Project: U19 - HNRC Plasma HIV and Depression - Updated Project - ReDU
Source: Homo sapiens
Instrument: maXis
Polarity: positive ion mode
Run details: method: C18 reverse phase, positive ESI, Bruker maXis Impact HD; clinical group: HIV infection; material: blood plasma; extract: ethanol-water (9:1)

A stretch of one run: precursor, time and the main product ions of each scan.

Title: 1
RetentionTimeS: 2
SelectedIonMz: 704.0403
peak_list:
  - m_z: 84.0808
    relInt: 3
  - m_z: 602.0182
    relInt: 12
  - m_z: 622.0381
    relInt: 4
  - m_z: 644.0121
    relInt: 100
  - m_z: 645.0128
    relInt: 13

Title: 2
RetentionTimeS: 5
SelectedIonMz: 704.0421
peak_list:
  - m_z: 84.0813
    relInt: 12
  - m_z: 602.0212
    relInt: 15
  - m_z: 622.0419
    relInt: 5
  - m_z: 644.0101
    relInt: 100
  - m_z: 645.0120
    relInt: 14

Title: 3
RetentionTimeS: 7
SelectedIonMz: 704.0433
peak_list:
  - m_z: 582.0172
    relInt: 4
  - m_z: 602.0171
    relInt: 14
  - m_z: 603.0223
    relInt: 4
  - m_z: 644.0121
    relInt: 100
  - m_z: 645.0113
    relInt: 15

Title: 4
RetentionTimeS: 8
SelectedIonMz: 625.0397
peak_list:
  - m_z: 393.9714
    relInt: 3
  - m_z: 455.9880
    relInt: 2
  - m_z: 475.9937
    relInt: 3
  - m_z: 477.9901
    relInt: 5
  - m_z: 540.0062
    relInt: 13
  - m_z: 558.0172
    relInt: 4
  - m_z: 622.0290
    relInt: 100
  - m_z: 623.0317
    relInt: 20

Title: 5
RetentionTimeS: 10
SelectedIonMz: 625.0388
peak_list:
  - m_z: 393.9724
    relInt: 3
  - m_z: 455.9889
    relInt: 2
  - m_z: 475.9944
    relInt: 3
  - m_z: 477.9895
    relInt: 5
  - m_z: 540.0055
    relInt: 12
  - m_z: 558.0175
    relInt: 4
  - m_z: 622.0286
    relInt: 100
  - m_z: 623.0311
    relInt: 19

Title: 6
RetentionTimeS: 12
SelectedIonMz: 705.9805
peak_list:
  - m_z: 90.9777
    relInt: 8
  - m_z: 106.9515
    relInt: 5
  - m_z: 158.9642
    relInt: 27
  - m_z: 191.0777
    relInt: 7
  - m_z: 216.9238
    relInt: 9
  - m_z: 218.9201
    relInt: 4
  - m_z: 220.9353
    relInt: 9
  - m_z: 226.9512
    relInt: 100
  - m_z: 227.9578
    relInt: 4
  - m_z: 232.8959
    relInt: 5
  - m_z: 242.9264
    relInt: 16
  - m_z: 288.9228
    relInt: 28
  - m_z: 304.8952
    relInt: 15
  - m_z: 362.9262
    relInt: 8

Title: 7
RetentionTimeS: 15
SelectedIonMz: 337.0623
peak_list:
  - m_z: 132.0038
    relInt: 48
  - m_z: 138.0530
    relInt: 15
  - m_z: 146.0195
    relInt: 36
  - m_z: 160.0353
    relInt: 11
  - m_z: 175.0455
    relInt: 18
  - m_z: 178.0100
    relInt: 24
  - m_z: 203.0782
    relInt: 31
  - m_z: 204.0246
    relInt: 68
  - m_z: 217.0564
    relInt: 9
  - m_z: 221.0519
    relInt: 11
  - m_z: 233.0504
    relInt: 17
  - m_z: 261.0472
    relInt: 14
  - m_z: 279.0572
    relInt: 72
  - m_z: 337.0624
    relInt: 100

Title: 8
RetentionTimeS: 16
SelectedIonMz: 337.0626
peak_list:
  - m_z: 132.0034
    relInt: 54
  - m_z: 138.0522
    relInt: 16
  - m_z: 146.0194
    relInt: 41
  - m_z: 175.0463
    relInt: 23
  - m_z: 178.0093
    relInt: 21
  - m_z: 203.0767
    relInt: 33
  - m_z: 204.0249
    relInt: 62
  - m_z: 221.0524
    relInt: 14
  - m_z: 233.0505
    relInt: 22
  - m_z: 235.0674
    relInt: 9
  - m_z: 247.0665
    relInt: 10
  - m_z: 261.0473
    relInt: 15
  - m_z: 279.0563
    relInt: 76
  - m_z: 337.0614
    relInt: 100

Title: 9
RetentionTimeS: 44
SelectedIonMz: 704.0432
peak_list:
  - m_z: 84.0818
    relInt: 5
  - m_z: 602.0196
    relInt: 15
  - m_z: 622.0397
    relInt: 5
  - m_z: 644.0085
    relInt: 100
  - m_z: 645.0106
    relInt: 13
  - m_z: 646.0198
    relInt: 4

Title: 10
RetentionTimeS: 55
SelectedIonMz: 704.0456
peak_list:
  - m_z: 84.0803
    relInt: 4
  - m_z: 84.9618
    relInt: 3
  - m_z: 602.0195
    relInt: 10
  - m_z: 644.0101
    relInt: 100
  - m_z: 645.0110
    relInt: 10
  - m_z: 646.0164
    relInt: 3

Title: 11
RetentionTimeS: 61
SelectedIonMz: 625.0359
peak_list:
  - m_z: 393.9706
    relInt: 3
  - m_z: 455.9881
    relInt: 3
  - m_z: 475.9942
    relInt: 2
  - m_z: 477.9897
    relInt: 4
  - m_z: 540.0065
    relInt: 12
  - m_z: 558.0172
    relInt: 4
  - m_z: 622.0289
    relInt: 100
  - m_z: 623.0318
    relInt: 18

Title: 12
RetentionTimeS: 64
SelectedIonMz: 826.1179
peak_list:
  - m_z: 188.0716
    relInt: 38
  - m_z: 189.0738
    relInt: 4
  - m_z: 205.0978
    relInt: 14
  - m_z: 206.1002
    relInt: 3
  - m_z: 540.0144
    relInt: 2
  - m_z: 622.0302
    relInt: 100
  - m_z: 623.0308
    relInt: 20

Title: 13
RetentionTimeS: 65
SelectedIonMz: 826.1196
peak_list:
  - m_z: 188.0712
    relInt: 33
  - m_z: 189.0759
    relInt: 4
  - m_z: 205.0983
    relInt: 13
  - m_z: 622.0291
    relInt: 100
  - m_z: 623.0316
    relInt: 15

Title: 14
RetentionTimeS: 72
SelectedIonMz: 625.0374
peak_list:
  - m_z: 393.9720
    relInt: 3
  - m_z: 475.9942
    relInt: 2
  - m_z: 477.9892
    relInt: 5
  - m_z: 540.0067
    relInt: 11
  - m_z: 558.0165
    relInt: 4
  - m_z: 622.0286
    relInt: 100
  - m_z: 623.0311
    relInt: 19

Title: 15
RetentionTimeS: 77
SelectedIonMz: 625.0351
peak_list:
  - m_z: 393.9710
    relInt: 2
  - m_z: 455.9862
    relInt: 2
  - m_z: 475.9946
    relInt: 3
  - m_z: 477.9913
    relInt: 5
  - m_z: 540.0064
    relInt: 12
  - m_z: 558.0176
    relInt: 4
  - m_z: 622.0290
    relInt: 100
  - m_z: 623.0322
    relInt: 19

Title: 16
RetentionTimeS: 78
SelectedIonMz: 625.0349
peak_list:
  - m_z: 393.9720
    relInt: 3
  - m_z: 455.9867
    relInt: 3
  - m_z: 475.9937
    relInt: 3
  - m_z: 477.9903
    relInt: 5
  - m_z: 540.0059
    relInt: 13
  - m_z: 558.0167
    relInt: 4
  - m_z: 622.0287
    relInt: 100
  - m_z: 623.0314
    relInt: 20

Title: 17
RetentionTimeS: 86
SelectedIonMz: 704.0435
peak_list:
  - m_z: 84.0818
    relInt: 5
  - m_z: 602.0231
    relInt: 19
  - m_z: 603.0230
    relInt: 8
  - m_z: 644.0092
    relInt: 100
  - m_z: 645.0150
    relInt: 9

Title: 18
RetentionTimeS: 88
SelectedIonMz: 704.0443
peak_list:
  - m_z: 84.0812
    relInt: 6
  - m_z: 602.0223
    relInt: 10
  - m_z: 644.0092
    relInt: 100
  - m_z: 645.0137
    relInt: 15
  - m_z: 685.9624
    relInt: 3

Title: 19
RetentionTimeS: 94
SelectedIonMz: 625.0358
peak_list:
  - m_z: 393.9714
    relInt: 3
  - m_z: 455.9873
    relInt: 2
  - m_z: 475.9937
    relInt: 3
  - m_z: 477.9900
    relInt: 5
  - m_z: 540.0069
    relInt: 12
  - m_z: 558.0165
    relInt: 4
  - m_z: 622.0288
    relInt: 100
  - m_z: 623.0318
    relInt: 20

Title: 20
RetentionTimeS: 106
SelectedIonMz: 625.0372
peak_list:
  - m_z: 393.9720
    relInt: 3
  - m_z: 455.9888
    relInt: 2
  - m_z: 475.9941
    relInt: 2
  - m_z: 477.9901
    relInt: 5
  - m_z: 540.0060
    relInt: 12
  - m_z: 558.0170
    relInt: 4
  - m_z: 622.0287
    relInt: 100
  - m_z: 623.0317
    relInt: 19

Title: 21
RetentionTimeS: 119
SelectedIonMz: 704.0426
peak_list:
  - m_z: 602.0174
    relInt: 6
  - m_z: 622.0286
    relInt: 7
  - m_z: 643.9556
    relInt: 8
  - m_z: 644.0110
    relInt: 100
  - m_z: 645.0121
    relInt: 21

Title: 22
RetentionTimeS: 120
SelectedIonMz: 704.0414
peak_list:
  - m_z: 84.0798
    relInt: 8
  - m_z: 518.0139
    relInt: 4
  - m_z: 540.0060
    relInt: 5
  - m_z: 602.0206
    relInt: 18
  - m_z: 622.0218
    relInt: 8
  - m_z: 644.0082
    relInt: 100
  - m_z: 645.0153
    relInt: 17

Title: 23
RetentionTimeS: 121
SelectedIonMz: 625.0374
peak_list:
  - m_z: 393.9719
    relInt: 3
  - m_z: 455.9877
    relInt: 2
  - m_z: 475.9939
    relInt: 3
  - m_z: 477.9897
    relInt: 5
  - m_z: 540.0059
    relInt: 13
  - m_z: 558.0171
    relInt: 4
  - m_z: 622.0283
    relInt: 100
  - m_z: 623.0312
    relInt: 19

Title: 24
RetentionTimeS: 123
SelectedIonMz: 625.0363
peak_list:
  - m_z: 393.9713
    relInt: 3
  - m_z: 455.9884
    relInt: 3
  - m_z: 475.9935
    relInt: 3
  - m_z: 477.9896
    relInt: 5
  - m_z: 540.0062
    relInt: 12
  - m_z: 558.0175
    relInt: 4
  - m_z: 622.0287
    relInt: 100
  - m_z: 623.0320
    relInt: 19

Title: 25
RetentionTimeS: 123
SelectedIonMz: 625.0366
peak_list:
  - m_z: 393.9721
    relInt: 3
  - m_z: 415.9734
    relInt: 2
  - m_z: 455.9884
    relInt: 3
  - m_z: 475.9945
    relInt: 3
  - m_z: 477.9897
    relInt: 5
  - m_z: 540.0063
    relInt: 13
  - m_z: 558.0170
    relInt: 4
  - m_z: 622.0294
    relInt: 100
  - m_z: 623.0322
    relInt: 19

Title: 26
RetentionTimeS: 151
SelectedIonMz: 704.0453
peak_list:
  - m_z: 84.0823
    relInt: 15
  - m_z: 602.0263
    relInt: 19
  - m_z: 622.0344
    relInt: 4
  - m_z: 644.0098
    relInt: 100
  - m_z: 645.0140
    relInt: 18
  - m_z: 685.9671
    relInt: 5

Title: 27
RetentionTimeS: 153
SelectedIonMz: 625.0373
peak_list:
  - m_z: 393.9711
    relInt: 3
  - m_z: 475.9937
    relInt: 3
  - m_z: 477.9893
    relInt: 5
  - m_z: 540.0068
    relInt: 12
  - m_z: 558.0159
    relInt: 4
  - m_z: 622.0289
    relInt: 100
  - m_z: 623.0319
    relInt: 19

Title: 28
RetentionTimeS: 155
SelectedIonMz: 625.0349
peak_list:
  - m_z: 393.9710
    relInt: 2
  - m_z: 455.9875
    relInt: 2
  - m_z: 475.9940
    relInt: 2
  - m_z: 477.9895
    relInt: 5
  - m_z: 540.0061
    relInt: 13
  - m_z: 558.0173
    relInt: 4
  - m_z: 622.0282
    relInt: 100
  - m_z: 623.0316
    relInt: 19

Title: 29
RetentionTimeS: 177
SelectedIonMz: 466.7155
peak_list:
  - m_z: 150.0691
    relInt: 4
  - m_z: 151.0695
    relInt: 4
  - m_z: 174.0781
    relInt: 4
  - m_z: 191.0629
    relInt: 2
  - m_z: 191.1045
    relInt: 100
  - m_z: 192.1069
    relInt: 62
  - m_z: 193.1092
    relInt: 5
  - m_z: 287.1608
    relInt: 14
  - m_z: 288.1660
    relInt: 23
  - m_z: 289.1617
    relInt: 4
  - m_z: 464.1948
    relInt: 19
  - m_z: 465.2026
    relInt: 5

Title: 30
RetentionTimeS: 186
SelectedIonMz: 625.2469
peak_list:
  - m_z: 331.9547
    relInt: 2
  - m_z: 393.9711
    relInt: 4
  - m_z: 455.9863
    relInt: 2
  - m_z: 475.9944
    relInt: 3
  - m_z: 477.9891
    relInt: 5
  - m_z: 540.0065
    relInt: 13
  - m_z: 541.0098
    relInt: 3
  - m_z: 558.0169
    relInt: 4
  - m_z: 622.0286
    relInt: 100
  - m_z: 623.0316
    relInt: 29
